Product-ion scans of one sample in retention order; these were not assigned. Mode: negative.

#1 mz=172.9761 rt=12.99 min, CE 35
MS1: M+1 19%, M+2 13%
65.013 [3] 74.993 [44] 90.970 [11] 91.029 [3] 119.024 [4] 132.056 [7] 132.983 [100] 133.984 [3] 146.035 [4] 146.071 [3] 154.947 [21] 154.959 [3] 172.976 [85]

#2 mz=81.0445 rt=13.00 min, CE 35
63.961 [1] 64.018 [4] 65.013 [17] 66.085 [1] 69.025 [1] 78.958 [7] 81.045 [100]

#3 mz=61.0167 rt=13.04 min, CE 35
60.992 [100]

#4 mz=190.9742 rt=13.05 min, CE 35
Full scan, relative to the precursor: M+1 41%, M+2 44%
90.970 [2] 132.983 [1] 150.958 [1] 164.939 [3] 172.964 [1] 190.974 [100]

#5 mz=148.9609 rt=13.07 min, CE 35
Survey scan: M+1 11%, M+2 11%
74.993 [61] 75.993 [2] 148.961 [100]

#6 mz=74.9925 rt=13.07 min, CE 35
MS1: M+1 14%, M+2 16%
74.993 [100]

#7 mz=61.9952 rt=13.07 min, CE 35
60.992 [1] 61.987 [100] 61.995 [27]

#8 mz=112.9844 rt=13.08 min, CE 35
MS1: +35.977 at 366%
68.995 [100] 112.985 [3]

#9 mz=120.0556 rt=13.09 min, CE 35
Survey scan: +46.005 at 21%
56.899 [2] 61.917 [3] 65.013 [3] 65.904 [3] 76.909 [2] 79.029 [3] 98.048 [3] 120.056 [100]

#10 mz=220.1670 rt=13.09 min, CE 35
74.993 [100] 116.982 [12] 184.914 [11] 187.103 [11] 207.948 [25]

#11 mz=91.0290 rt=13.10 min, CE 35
50.002 [13] 59.966 [12] 74.990 [100] 91.029 [51]

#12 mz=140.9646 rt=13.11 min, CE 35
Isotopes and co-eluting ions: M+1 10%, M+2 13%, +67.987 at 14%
63.961 [4] 74.993 [100]

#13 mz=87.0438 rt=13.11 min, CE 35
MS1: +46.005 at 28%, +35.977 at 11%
55.361 [4] 56.714 [4] 61.516 [4] 87.044 [100]

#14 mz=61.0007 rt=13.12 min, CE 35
60.992 [100]

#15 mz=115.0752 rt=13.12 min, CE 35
71.013 [100] 71.049 [16] 73.040 [11] 74.993 [44] 115.075 [98]

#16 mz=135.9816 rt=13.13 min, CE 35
54.956 [3] 65.975 [4] 67.029 [5] 74.916 [3] 75.993 [5] 76.990 [6] 95.024 [3] 96.032 [5] 106.040 [3] 109.039 [5] 109.098 [3] 118.040 [6] 133.984 [5] 135.982 [100]

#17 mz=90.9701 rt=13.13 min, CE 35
50.002 [2] 59.966 [1] 64.018 [1] 74.990 [11] 78.053 [1] 89.056 [1] 90.970 [100]

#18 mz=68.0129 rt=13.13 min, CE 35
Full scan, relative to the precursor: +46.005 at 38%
50.002 [32] 64.084 [1] 65.997 [3] 68.013 [100]

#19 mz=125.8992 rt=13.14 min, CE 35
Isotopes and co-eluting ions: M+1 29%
65.529 [5] 71.445 [5] 73.352 [4] 80.117 [5] 99.877 [4] 103.599 [5] 125.899 [100]

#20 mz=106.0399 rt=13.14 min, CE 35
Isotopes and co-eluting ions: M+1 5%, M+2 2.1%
59.995 [2] 64.018 [10] 65.013 [13] 103.919 [1] 106.040 [100]

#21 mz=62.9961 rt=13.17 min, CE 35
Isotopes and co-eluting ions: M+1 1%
60.992 [1] 62.996 [100]

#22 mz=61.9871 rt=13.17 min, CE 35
61.987 [100] 61.995 [28]

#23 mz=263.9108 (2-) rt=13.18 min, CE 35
202.947 [19] 215.937 [69] 216.438 [21] 216.822 [52] 224.942 [100] 225.443 [36] 228.927 [36] 237.932 [85] 238.433 [43] 250.910 [21] 250.922 [75] 251.422 [36] 259.927 [42] 263.912 [28]

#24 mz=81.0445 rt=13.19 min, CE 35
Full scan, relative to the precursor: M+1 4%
64.018 [5] 65.013 [18] 76.877 [1] 78.958 [6] 81.045 [100]

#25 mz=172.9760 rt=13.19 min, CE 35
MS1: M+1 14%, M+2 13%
65.013 [3] 72.992 [9] 74.993 [52] 90.970 [14] 101.008 [8] 130.983 [19] 132.056 [5] 132.983 [100] 133.984 [3] 154.947 [18] 154.959 [5] 172.976 [92]

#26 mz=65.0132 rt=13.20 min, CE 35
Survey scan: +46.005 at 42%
64.005 [2] 64.969 [1] 65.013 [100]

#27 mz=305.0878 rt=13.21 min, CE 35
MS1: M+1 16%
57.033 [2] 101.023 [100] 305.088 [3]

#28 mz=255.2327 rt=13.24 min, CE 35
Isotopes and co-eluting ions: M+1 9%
74.993 [1] 194.959 [1] 207.948 [2] 215.944 [1] 219.173 [1] 228.933 [2] 228.944 [2] 229.944 [1] 237.950 [1] 241.923 [2] 241.935 [2] 242.922 [1] 250.940 [2] 255.233 [100]

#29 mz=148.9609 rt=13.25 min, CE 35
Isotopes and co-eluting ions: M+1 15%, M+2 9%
74.993 [55] 75.993 [1] 148.961 [100]

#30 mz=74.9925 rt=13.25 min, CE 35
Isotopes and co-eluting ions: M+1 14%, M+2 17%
74.993 [100]

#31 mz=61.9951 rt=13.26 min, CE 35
60.992 [1] 61.987 [100] 61.995 [28]

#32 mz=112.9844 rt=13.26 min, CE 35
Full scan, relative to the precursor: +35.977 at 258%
68.995 [100] 112.984 [4]

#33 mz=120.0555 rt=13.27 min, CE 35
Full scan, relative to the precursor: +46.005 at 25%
61.987 [4] 65.013 [4] 65.997 [2] 72.087 [2] 79.029 [2] 120.056 [100]

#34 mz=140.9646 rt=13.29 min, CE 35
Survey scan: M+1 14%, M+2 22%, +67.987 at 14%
63.961 [4] 74.993 [100]

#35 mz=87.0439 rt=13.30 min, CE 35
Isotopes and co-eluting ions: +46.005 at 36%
53.951 [3] 54.033 [3] 87.044 [100]

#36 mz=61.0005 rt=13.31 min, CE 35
60.992 [100]

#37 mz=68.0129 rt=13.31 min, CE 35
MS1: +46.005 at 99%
50.002 [37] 61.105 [1] 65.997 [4] 66.147 [1] 68.013 [100]

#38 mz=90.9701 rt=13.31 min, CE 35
50.002 [3] 59.966 [1] 61.083 [1] 74.990 [10] 76.913 [1] 90.970 [100]

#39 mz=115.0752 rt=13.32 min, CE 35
71.013 [85] 71.049 [18] 73.039 [9] 74.993 [46] 115.075 [100]

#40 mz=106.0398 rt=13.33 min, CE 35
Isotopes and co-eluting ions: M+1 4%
59.995 [3] 64.018 [9] 65.013 [14] 79.029 [1] 102.922 [1] 103.919 [1] 106.040 [100]

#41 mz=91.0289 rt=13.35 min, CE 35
50.002 [18] 59.966 [11] 74.990 [100] 91.029 [98]

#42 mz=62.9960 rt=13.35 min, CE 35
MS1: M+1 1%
62.996 [100]

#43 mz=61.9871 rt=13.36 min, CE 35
61.987 [100] 61.995 [28]

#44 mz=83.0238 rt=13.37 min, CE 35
56.001 [1] 59.010 [1] 83.024 [100]

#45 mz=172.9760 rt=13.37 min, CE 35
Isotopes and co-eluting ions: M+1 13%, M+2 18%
65.013 [3] 72.992 [7] 74.993 [51] 90.970 [15] 91.029 [2] 101.008 [5] 130.983 [14] 132.056 [6] 132.983 [100] 133.984 [3] 146.072 [2] 154.947 [18] 154.958 [5] 172.976 [90]

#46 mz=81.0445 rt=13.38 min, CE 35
63.961 [1] 64.018 [5] 65.013 [19] 78.958 [4] 81.045 [100]

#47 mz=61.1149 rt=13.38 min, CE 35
60.992 [100]

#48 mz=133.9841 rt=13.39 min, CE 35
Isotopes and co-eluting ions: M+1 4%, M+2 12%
65.013 [3] 65.997 [1] 71.013 [2] 72.016 [4] 73.995 [1] 74.993 [4] 75.993 [4] 91.029 [1] 92.013 [1] 92.024 [1] 107.024 [2] 107.035 [4] 116.006 [11] 133.984 [100]

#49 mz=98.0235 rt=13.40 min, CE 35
50.048 [3] 51.845 [3] 55.359 [3] 57.264 [3] 58.486 [2] 62.846 [3] 65.469 [3] 67.631 [3] 71.158 [3] 98.024 [100]

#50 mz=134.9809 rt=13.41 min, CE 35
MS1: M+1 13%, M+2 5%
71.013 [1] 73.017 [1] 74.993 [4] 76.990 [4] 92.024 [1] 107.049 [1] 117.007 [2] 132.983 [3] 134.981 [100]

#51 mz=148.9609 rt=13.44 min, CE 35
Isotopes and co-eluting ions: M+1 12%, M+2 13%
74.993 [59] 75.993 [2] 148.961 [100]

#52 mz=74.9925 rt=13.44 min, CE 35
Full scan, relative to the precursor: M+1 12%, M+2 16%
74.993 [100]

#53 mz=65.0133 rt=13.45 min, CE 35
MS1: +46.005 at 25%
59.940 [1] 65.013 [100]

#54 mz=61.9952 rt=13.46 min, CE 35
61.987 [100] 61.995 [30]

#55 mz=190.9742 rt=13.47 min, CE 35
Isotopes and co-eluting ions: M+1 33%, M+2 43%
74.993 [1] 78.958 [2] 90.970 [2] 132.983 [2] 134.981 [1] 150.959 [1] 164.939 [4] 190.974 [100]

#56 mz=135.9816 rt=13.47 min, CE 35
65.013 [6] 67.029 [5] 68.911 [3] 75.993 [6] 76.990 [5] 94.040 [4] 95.024 [8] 96.032 [7] 106.040 [5] 108.056 [4] 118.040 [6] 133.984 [8] 135.982 [100]

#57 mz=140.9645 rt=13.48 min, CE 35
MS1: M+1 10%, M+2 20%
63.961 [4] 74.993 [100]

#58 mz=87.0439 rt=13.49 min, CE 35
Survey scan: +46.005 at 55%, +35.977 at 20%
55.969 [3] 55.983 [3] 62.884 [3] 62.925 [3] 87.044 [100]

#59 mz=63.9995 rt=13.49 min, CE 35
58.047 [2] 63.999 [100]

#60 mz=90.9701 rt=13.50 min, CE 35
50.002 [1] 59.966 [1] 68.910 [1] 68.935 [1] 74.990 [11] 90.970 [100]

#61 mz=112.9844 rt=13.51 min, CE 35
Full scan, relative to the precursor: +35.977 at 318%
68.995 [100] 112.984 [5]

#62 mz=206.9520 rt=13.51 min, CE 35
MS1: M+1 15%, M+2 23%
74.993 [1] 78.958 [1] 132.983 [7] 188.941 [1] 206.952 [100]

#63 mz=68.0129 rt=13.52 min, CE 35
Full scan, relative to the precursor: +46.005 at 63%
50.002 [37] 52.258 [1] 53.992 [1] 59.090 [1] 61.036 [1] 65.997 [3] 68.013 [100]

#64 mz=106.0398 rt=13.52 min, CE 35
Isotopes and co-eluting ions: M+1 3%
59.995 [2] 64.018 [11] 65.013 [13] 106.040 [100]

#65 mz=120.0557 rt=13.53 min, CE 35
59.945 [2] 61.987 [4] 65.013 [4] 79.029 [4] 105.032 [2] 120.056 [100]

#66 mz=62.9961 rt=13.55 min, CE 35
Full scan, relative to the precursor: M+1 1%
60.992 [1] 62.996 [100]

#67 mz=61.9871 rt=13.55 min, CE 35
60.992 [1] 61.987 [100] 61.995 [29]

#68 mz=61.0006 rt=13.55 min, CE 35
60.992 [100]

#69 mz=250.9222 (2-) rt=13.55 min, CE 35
202.948 [27] 215.937 [78] 216.438 [38] 218.280 [27] 218.293 [44] 224.942 [84] 224.954 [33] 225.442 [41] 232.952 [25] 237.904 [43] 237.932 [82] 238.433 [36] 250.922 [40] 276.943 [100]

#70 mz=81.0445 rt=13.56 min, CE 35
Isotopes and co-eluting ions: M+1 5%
53.060 [1] 60.912 [1] 64.018 [5] 65.013 [17] 66.062 [1] 78.958 [2] 81.045 [100]

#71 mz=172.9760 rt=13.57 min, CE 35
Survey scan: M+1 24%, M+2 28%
65.013 [3] 74.993 [56] 90.970 [14] 91.029 [2] 131.082 [7] 132.056 [5] 132.983 [100] 133.984 [3] 146.035 [4] 146.072 [2] 149.962 [3] 154.947 [19] 154.958 [5] 172.976 [90]

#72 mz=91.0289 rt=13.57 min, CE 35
50.002 [18] 64.018 [8] 74.990 [90] 91.029 [100]

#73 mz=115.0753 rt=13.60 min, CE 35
71.013 [18] 71.049 [18] 73.040 [11] 74.993 [49] 115.075 [100]

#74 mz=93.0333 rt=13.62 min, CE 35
53.924 [1] 62.029 [1] 65.013 [5] 65.038 [1] 65.997 [2] 66.034 [1] 73.010 [4] 74.990 [4] 90.970 [2] 93.033 [100]

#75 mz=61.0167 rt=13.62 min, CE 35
60.992 [100]

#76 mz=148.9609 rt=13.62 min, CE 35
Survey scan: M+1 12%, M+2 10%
74.993 [58] 148.961 [100]

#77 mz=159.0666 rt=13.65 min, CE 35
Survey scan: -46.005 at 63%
65.013 [18] 74.993 [100] 76.990 [16] 78.918 [60] 90.970 [6] 93.053 [14] 106.040 [26] 115.075 [7] 118.040 [9] 132.056 [19] 132.983 [14] 135.982 [22] 140.965 [9] 159.067 [23]

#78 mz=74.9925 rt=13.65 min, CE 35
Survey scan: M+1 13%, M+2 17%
74.993 [100]

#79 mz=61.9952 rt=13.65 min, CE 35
61.987 [100] 61.995 [29]

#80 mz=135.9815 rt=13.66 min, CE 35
63.961 [4] 66.060 [4] 67.029 [4] 76.990 [6] 78.998 [4] 87.017 [4] 96.032 [10] 96.988 [3] 109.040 [5] 118.040 [6] 133.984 [4] 135.982 [100]

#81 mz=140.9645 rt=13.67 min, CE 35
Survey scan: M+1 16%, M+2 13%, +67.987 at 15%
63.961 [4] 74.993 [100]

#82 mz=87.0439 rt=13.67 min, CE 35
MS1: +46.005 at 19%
54.927 [4] 76.107 [3] 84.902 [3] 87.044 [100]

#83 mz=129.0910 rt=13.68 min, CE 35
52.710 [14] 54.198 [15] 63.502 [14] 68.618 [17] 72.424 [16] 85.281 [16] 96.614 [14] 129.091 [100]

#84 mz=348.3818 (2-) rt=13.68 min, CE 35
273.929 [41] 274.429 [44] 287.418 [61] 295.923 [54] 296.422 [41] 309.413 [72] 312.897 [55] 313.398 [91] 313.415 [45] 313.897 [100] 321.905 [47] 322.403 [43] 322.934 [76] 334.893 [55]

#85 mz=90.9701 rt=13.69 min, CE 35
50.002 [3] 59.929 [1] 59.966 [1] 63.976 [1] 74.990 [13] 75.961 [1] 79.083 [1] 80.095 [1] 90.970 [100]

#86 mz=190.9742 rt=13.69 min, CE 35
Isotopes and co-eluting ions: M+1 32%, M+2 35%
74.993 [1] 90.970 [2] 132.983 [1] 150.958 [1] 164.939 [4] 172.964 [1] 190.974 [100]

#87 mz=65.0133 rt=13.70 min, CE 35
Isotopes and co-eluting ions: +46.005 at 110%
63.961 [1] 64.006 [2] 64.969 [2] 65.013 [100]

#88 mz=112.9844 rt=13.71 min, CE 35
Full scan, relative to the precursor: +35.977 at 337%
68.995 [100] 112.985 [3]

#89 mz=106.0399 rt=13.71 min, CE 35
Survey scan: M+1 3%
59.995 [1] 64.018 [10] 65.013 [15] 79.029 [1] 106.040 [100]

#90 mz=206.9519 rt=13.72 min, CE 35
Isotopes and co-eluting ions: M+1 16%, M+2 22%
74.993 [1] 126.904 [1] 132.983 [6] 188.941 [1] 206.952 [100]

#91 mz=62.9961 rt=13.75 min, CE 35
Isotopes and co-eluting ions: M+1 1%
62.996 [100]

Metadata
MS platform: Q Exactive
Sample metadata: method: HILIC negative mode DDA; material: standard mix of compounds in water; run type: standard; chromatography: HILIC; SeQuant ZIC- pHILIC (150 x 2.1mm,5um); sample source: Standards
Study: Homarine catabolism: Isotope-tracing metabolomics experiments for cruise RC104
